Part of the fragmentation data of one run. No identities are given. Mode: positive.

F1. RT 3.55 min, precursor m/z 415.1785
209.0563 0.048
227.0672 0.248
245.0781 0.815
246.0822 0.078
263.0889 1.000
264.0917 0.096
281.1017 0.057
415.1812 0.071

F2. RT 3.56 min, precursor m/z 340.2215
89.0640 0.107
105.0371 0.971
106.0407 0.061
109.0722 0.059
119.0872 0.073
133.0905 0.089
135.0848 0.083
145.1081 0.061
151.0805 0.053
153.0987 0.069
163.0818 1.000
181.0343 0.048
181.0547 0.137
245.0757 0.115
338.1181 0.218
338.1785 0.054
338.2066 0.069

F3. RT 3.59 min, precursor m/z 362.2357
58.0482 0.048
73.0333 0.250
80.0590 0.089
87.0478 0.056
89.0632 0.404
91.0576 0.073
102.0719 0.080
105.0368 0.830
107.0761 0.071
109.0666 0.054
119.0891 0.050
123.0825 0.053
124.0864 0.051
133.0910 0.199
135.0880 0.095
137.0630 0.073
147.0824 0.049
149.1027 0.049
163.0801 1.000
164.0835 0.111
166.0844 0.096
167.0768 0.112
177.1198 0.080
185.0876 0.069
193.0870 0.045
195.1219 0.075
201.0538 0.162
202.0577 0.055

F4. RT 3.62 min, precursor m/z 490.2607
126.0594 0.276
138.0595 1.000
139.0631 0.064
144.0706 0.355
168.0713 0.263
186.0819 0.241
204.0938 0.214

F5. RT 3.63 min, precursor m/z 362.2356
89.0649 0.060
105.0369 0.291
106.0403 0.055
133.0906 0.080
163.0807 0.410
199.0960 0.063
199.1296 0.146
200.1005 0.216
213.1077 0.114
214.1152 0.061
227.1256 0.229
228.0970 0.060
228.1319 0.049
239.0880 0.042
241.1048 0.102
245.1356 0.042
255.1214 0.438
256.1282 0.087
271.1141 0.050
272.1220 0.041
273.1330 1.000
274.1365 0.199
283.1165 0.243
284.1219 0.084
301.1266 0.394
302.1337 0.072
305.1674 0.045
333.1563 0.051

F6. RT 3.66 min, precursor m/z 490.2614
97.0676 0.055
126.0590 0.276
127.0456 0.054
131.0905 0.042
138.0598 1.000
139.0614 0.081
144.0706 0.373
157.1084 0.042
168.0714 0.325
186.0822 0.266
187.1166 0.054
197.0898 0.043
204.0942 0.269

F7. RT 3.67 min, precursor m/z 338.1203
105.0747 0.221
111.0488 0.241
139.0823 0.309
157.1058 0.289
163.1178 0.241
181.1294 0.255
209.1247 0.360
221.1744 0.300
283.1650 0.221
300.2096 0.224
318.2167 0.762
319.2179 0.272
321.2284 0.682
336.1967 0.442
336.2290 0.952
338.1202 1.000

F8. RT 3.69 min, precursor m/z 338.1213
105.0378 1.000
106.0419 0.182
145.0230 0.084
149.0652 0.230
150.0677 0.048
160.9977 0.094
163.0339 0.251
179.0088 0.206
180.0123 0.056
181.0456 0.167
197.0199 0.468
198.0240 0.130
207.0618 0.152
215.0306 0.623
216.0343 0.128
219.0240 0.048
225.0729 0.135
230.0793 0.566
231.0808 0.191
232.0764 0.066
233.0413 0.051
249.0522 0.063
267.0642 0.324
268.0687 0.108
285.0757 0.482
286.0788 0.188

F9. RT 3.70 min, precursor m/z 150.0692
77.0427 0.244
95.0534 0.322
105.0394 1.000
106.0433 0.074

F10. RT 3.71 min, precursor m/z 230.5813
77.0427 0.064
95.0540 0.121
105.0383 1.000
106.0416 0.101
149.0659 0.545
150.0697 0.070
160.9980 0.099
163.0347 0.047
179.0090 0.219
197.0201 0.426
215.0316 0.646
216.0352 0.054

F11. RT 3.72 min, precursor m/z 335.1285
105.0381 0.930
106.0410 0.063
145.0232 0.086
149.0657 0.215
160.9978 0.089
163.0348 0.207
179.0091 0.202
181.0459 0.167
197.0201 0.360
207.0623 0.146
215.0313 0.637
216.0354 0.047
225.0735 0.104
230.0795 1.000
231.0816 0.045
233.0430 0.048
249.0535 0.058
267.0648 0.334
285.0759 0.556
286.0795 0.063

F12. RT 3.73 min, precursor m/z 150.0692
77.0427 0.233
95.0535 0.328
105.0394 1.000
106.0438 0.081

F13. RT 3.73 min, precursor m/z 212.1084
77.0427 0.065
95.0535 0.100
105.0383 1.000
106.0418 0.093
149.0659 0.519
150.0694 0.060

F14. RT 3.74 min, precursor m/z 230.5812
77.0426 0.060
95.0535 0.119
105.0384 1.000
106.0412 0.092
149.0659 0.498
150.0692 0.057
160.9979 0.102
163.0342 0.047
179.0094 0.220
197.0205 0.421
198.0241 0.042
215.0314 0.718
216.0360 0.073

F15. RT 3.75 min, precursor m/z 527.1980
153.0614 0.089
155.0770 0.042
181.0569 1.000
182.0603 0.109
185.0883 0.230
199.0680 0.043
325.1061 0.059

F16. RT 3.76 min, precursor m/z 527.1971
153.0609 0.097
181.0567 1.000
182.0601 0.112
185.0881 0.229
199.0682 0.056
325.1046 0.046

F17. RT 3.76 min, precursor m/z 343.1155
105.0381 1.000
106.0420 0.095
140.0529 0.044
149.0648 0.104
153.0602 0.054
155.0782 0.046
163.0815 0.872
164.0851 0.041
181.0563 0.556
215.0309 0.041
239.0082 0.057
283.0400 0.087

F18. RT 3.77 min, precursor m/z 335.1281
93.0747 0.054
105.0382 0.576
105.0736 0.053
106.0376 0.076
121.1069 0.057
133.1074 0.092
135.0880 0.087
145.1042 0.049
149.0654 1.000
150.0676 0.542
151.0713 0.079
157.1024 0.055
159.1258 0.102
161.1385 0.051
163.0346 0.067
179.0062 0.107
197.0200 0.127
207.0647 0.076
215.0304 0.284
227.1356 0.048
230.0786 0.246
255.1214 0.100
267.0614 0.161
285.0757 0.154
286.0788 0.057
321.2296 0.049
333.1791 0.074
333.2358 0.062

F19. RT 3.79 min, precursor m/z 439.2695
89.0631 0.146
133.0907 0.158
177.1188 0.058
181.0558 0.045
231.1082 0.077
233.0868 1.000
437.2579 0.043

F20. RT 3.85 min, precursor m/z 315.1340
105.0375 0.360
149.0651 1.000
150.0685 0.076
156.0820 0.140
158.0126 0.047

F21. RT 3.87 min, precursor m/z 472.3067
58.0491 0.090
73.0327 0.127
80.0593 0.117
87.0474 0.117
89.0641 0.824
93.0745 0.079
95.0907 0.084
102.0717 0.254
107.0892 0.107
121.1059 0.073
124.0845 0.162
131.0919 0.155
133.0913 1.000
134.0931 0.081
143.0919 0.116
149.1007 0.089
149.1379 0.086
157.1075 0.071
159.1221 0.086
169.0557 0.102
175.1541 0.071
177.1204 0.206
197.1387 0.095
199.1548 0.075
211.1562 0.071
221.1466 0.095
233.0855 0.187
255.2200 0.074
263.0998 0.083
265.1572 0.120
353.2643 0.088
355.2772 0.277
371.2741 0.079
455.2072 0.103
469.2925 0.114
470.3076 0.097

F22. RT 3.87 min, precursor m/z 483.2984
87.0472 0.118
89.0635 0.628
90.0650 0.071
102.0728 0.101
107.0902 0.070
121.1065 0.074
124.0855 0.135
133.0909 1.000
144.0850 0.076
145.1065 0.081
149.1366 0.075
157.1094 0.133
158.0856 0.083
159.1217 0.189
175.1061 0.071
177.1188 0.523
199.1532 0.081
209.1418 0.113
211.1567 0.104
213.1712 0.116
221.1432 0.124
227.1536 0.145
249.1723 0.069
305.2259 0.087
317.2395 0.197
335.2501 0.591
336.2564 0.166
337.2563 0.074
345.1584 0.136
353.2599 0.138
410.2846 0.371
411.2860 0.136
428.2945 0.304
462.2858 0.093
479.2632 0.069
481.2571 0.120

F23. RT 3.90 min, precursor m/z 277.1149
107.0542 0.021
117.0764 0.050
119.0884 0.022
120.0848 0.026
128.0679 0.020
129.0738 0.028
149.1051 0.020
165.0992 0.030
211.0841 0.107
225.1029 0.024
232.1791 0.040
277.1155 1.000

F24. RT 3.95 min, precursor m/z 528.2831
89.0636 0.749
126.0267 1.000
131.0911 0.201
133.0907 0.965
135.0855 0.345
144.0825 0.246
147.1229 0.164
149.1390 0.174
157.1085 0.167
159.1248 0.193
177.1188 0.545
185.1393 0.161
197.1394 0.170
208.0718 0.287
209.1400 0.348
211.1534 0.220
213.1727 0.177
223.1542 0.301
225.1715 0.175
227.1497 0.277
241.1680 0.255
295.2162 0.309
307.2176 0.182
313.2296 0.252
331.2208 0.573
332.2214 0.192
333.2332 0.260
335.2479 0.367
349.2295 0.378
351.2438 0.314
353.2623 0.359
435.2347 0.270
452.2649 0.325
460.2694 0.245
478.2827 0.187
494.2742 0.164

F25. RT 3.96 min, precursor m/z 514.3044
73.0312 0.112
89.0641 0.311
102.0714 0.088
119.0898 0.092
121.1051 0.097
124.0856 0.090
126.0271 0.639
133.0920 0.402
135.1230 0.104
145.1064 0.165
147.1220 0.108
157.1058 0.106
159.1232 0.218
161.1380 0.108
177.1199 0.108
185.1375 0.089
189.1348 0.112
199.1548 0.199
208.0715 0.218
209.1379 0.104
211.1560 0.113
213.1711 0.183
227.1521 0.236
229.1678 0.078
305.1484 0.489
319.2536 0.319
335.2506 0.108
337.2652 0.677
338.2678 0.124
353.2602 0.085
355.2785 0.358
415.3337 0.222
416.3363 0.085
462.2853 1.000
463.2894 0.188
480.2952 0.114

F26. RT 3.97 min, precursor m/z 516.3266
89.0636 0.135
105.0735 0.073
107.0900 0.095
119.0903 0.073
121.1067 0.088
126.0269 0.433
133.0939 0.142
135.1229 0.085
145.1057 0.135
147.1227 0.135
157.1067 0.102
159.1239 0.194
161.1391 0.136
173.1383 0.070
185.1383 0.116
189.1309 0.122
199.1559 0.231
208.0722 0.271
209.1394 0.137
211.1774 0.074
213.1709 0.135
225.1727 0.071
227.1521 0.195
227.1887 0.086
247.0622 0.089
305.1479 0.241
319.2541 0.250
320.2590 0.072
337.2662 0.610
338.2712 0.161
355.2777 0.152
415.3377 0.112
462.2850 1.000
463.2886 0.337
464.2871 0.091
480.2974 0.117

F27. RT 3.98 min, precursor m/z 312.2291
85.0319 0.133
92.0521 0.040
105.0376 0.451
108.0484 0.049
123.1219 0.091
149.0654 1.000
150.0662 0.044
156.0180 0.050
156.0830 0.133
253.1512 0.046
312.2291 0.079

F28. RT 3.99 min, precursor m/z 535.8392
80.0589 0.127
87.0473 0.184
89.0639 0.833
102.0730 0.153
109.1045 0.104
119.0896 0.120
121.1068 0.191
124.0864 0.303
126.0273 0.138
133.0906 1.000
137.0977 0.105
144.0822 0.111
148.0095 0.728
155.1053 0.170
159.1217 0.129
163.1148 0.180
171.1235 0.120
177.1196 0.470
185.1399 0.105
199.1564 0.191
208.0722 0.115
211.1567 0.124
221.1463 0.143
295.2196 0.146
314.2350 0.110
325.1380 0.312
332.2439 0.108
337.1182 0.324
337.2649 0.235
453.2697 0.199
462.2862 0.344
463.2851 0.198
480.3011 0.131
484.2711 0.339
502.2800 0.200
533.2941 0.150

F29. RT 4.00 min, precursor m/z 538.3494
73.0322 0.175
80.0591 0.271
87.0486 0.185
89.0634 0.802
102.0720 0.459
107.0910 0.108
119.0908 0.088
121.1065 0.096
123.1198 0.075
124.0863 0.237
131.0873 0.125
133.0907 1.000
135.0839 0.106
135.1218 0.082
137.1012 0.075
145.1086 0.118
146.1009 0.076
148.0094 0.614
149.1018 0.181
149.1373 0.077
151.1179 0.114
153.0995 0.105
155.1078 0.145
159.1243 0.198
161.1398 0.104
177.1185 0.301
221.1449 0.095
229.1709 0.073
253.2055 0.133
269.2024 0.118
325.1398 0.232
337.1154 0.408
442.2572 0.139
484.2673 0.233
535.3071 0.314
536.3087 0.187

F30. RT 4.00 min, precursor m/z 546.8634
89.0636 0.165
133.0912 0.208
177.1185 0.111
233.0874 0.150
337.1176 1.000
338.1223 0.158

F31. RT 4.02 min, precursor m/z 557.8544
73.0333 0.096
87.0481 0.100
89.0634 0.695
102.0719 0.129
107.0908 0.095
119.0884 0.094
124.0872 0.282
125.0996 0.089
126.0253 0.128
133.0910 1.000
144.0836 0.133
147.1240 0.096
148.0105 0.091
149.0689 0.117
149.1003 0.083
151.0447 0.219
153.0975 0.104
155.1067 0.113
157.1079 0.090
159.1236 0.121
161.1429 0.106
163.1176 0.128
175.1136 0.092
177.1182 0.284
197.1404 0.119
213.1206 0.095
221.1445 0.115
227.1521 0.125
253.2057 0.109
269.2016 0.091
337.1138 0.096
462.2893 0.179
464.3041 0.089
554.2676 0.139
555.2711 0.280
556.2720 0.126

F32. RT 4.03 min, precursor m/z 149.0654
77.0423 0.321
95.0527 0.284
105.0399 1.000
106.0431 0.072
149.0645 0.128

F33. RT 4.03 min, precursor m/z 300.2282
69.0739 0.049
85.0322 1.000
86.0351 0.042
111.1212 0.099
139.1165 0.187
144.1079 0.157
241.1523 0.129
300.2281 0.196

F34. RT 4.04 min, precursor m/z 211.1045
77.0425 0.063
95.0527 0.115
105.0379 1.000
106.0411 0.074
149.0650 0.479

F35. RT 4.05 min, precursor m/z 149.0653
77.0426 0.294
95.0534 0.360
96.0575 0.057
105.0387 1.000
106.0411 0.070
106.0514 0.084
149.0659 0.215

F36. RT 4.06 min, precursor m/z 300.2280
69.0750 0.043
85.0320 1.000
105.0373 0.098
111.1203 0.092
139.1174 0.094
144.1076 0.125
149.0648 0.272
171.0713 0.040
241.1541 0.140
300.2288 0.130

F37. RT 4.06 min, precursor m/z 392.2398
79.0579 0.046
93.0742 0.057
95.0893 0.045
105.0756 0.049
107.0883 0.085
119.0898 0.084
121.1063 0.091
129.0771 0.075
131.0897 0.100
133.1051 0.159
135.0855 0.044
135.1213 0.054
143.0903 0.133
145.1069 0.250
146.1109 0.044
147.1226 0.083
155.0920 0.064
157.1069 0.453
158.1118 0.045
159.1227 0.528
160.1283 0.053
161.1371 0.059
169.1058 0.080
171.1222 0.224
172.1259 0.042
173.1366 0.079
175.1543 0.048
183.1248 0.051
185.1400 0.092
197.1396 0.313
199.1545 0.214
211.1557 0.134
253.2043 1.000
254.2089 0.194
271.2151 0.236
392.2411 0.087

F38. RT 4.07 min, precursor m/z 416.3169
81.0741 0.069
83.0896 0.045
85.0310 0.166
93.0748 0.035
95.0897 0.089
105.0734 0.037
107.0878 0.058
109.1050 0.142
121.1052 0.106
123.0825 0.031
123.1224 0.131
125.0628 0.068
125.1004 0.042
135.1213 0.151
144.1070 0.068
145.1084 0.059
149.1376 0.043
151.1194 0.034
153.0952 0.035
153.1314 0.038
155.1098 0.042
159.0867 0.033
159.1199 0.048
161.1398 0.051
163.1203 0.045
165.0970 0.036
177.1698 0.062
191.1876 0.089
201.1749 0.042
209.1278 0.032
219.1833 0.067
237.1926 0.136
253.1687 0.116
254.1738 0.045
321.2186 0.039
416.3158 1.000

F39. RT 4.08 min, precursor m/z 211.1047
77.0424 0.072
95.0532 0.140
105.0383 1.000
106.0417 0.061
149.0654 0.485

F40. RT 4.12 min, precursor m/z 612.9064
80.0606 0.061
87.0464 0.086
89.0639 0.480
90.0664 0.048
102.0714 0.150
111.0761 0.049
124.0834 0.143
131.0745 0.049
133.0918 1.000
134.0927 0.088
144.0803 0.200
146.1001 0.081
155.1037 0.104
159.1077 0.053
175.1072 0.066
177.1196 0.413
181.0580 0.056
188.1107 0.051
204.0915 0.050
221.1446 0.110
265.1790 0.055
283.1831 0.074
297.2314 0.049
331.1936 0.046
335.2581 0.067
337.1238 0.092
381.3279 0.072
478.2835 0.066
536.2695 0.048
571.2735 0.048
588.2758 0.155
589.2838 0.051
593.3255 0.048
610.3607 0.066
611.2778 0.056
611.3494 0.256

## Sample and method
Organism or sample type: Homo sapiens
MS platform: maXis
Preparation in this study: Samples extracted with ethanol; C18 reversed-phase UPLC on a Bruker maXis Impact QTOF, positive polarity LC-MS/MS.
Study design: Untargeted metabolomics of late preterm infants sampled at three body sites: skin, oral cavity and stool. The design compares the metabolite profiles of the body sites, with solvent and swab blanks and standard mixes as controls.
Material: feces
Method: C18 RP-UPLC maXis Impact positive mode
Clinical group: healthy late preterm infant
MassIVE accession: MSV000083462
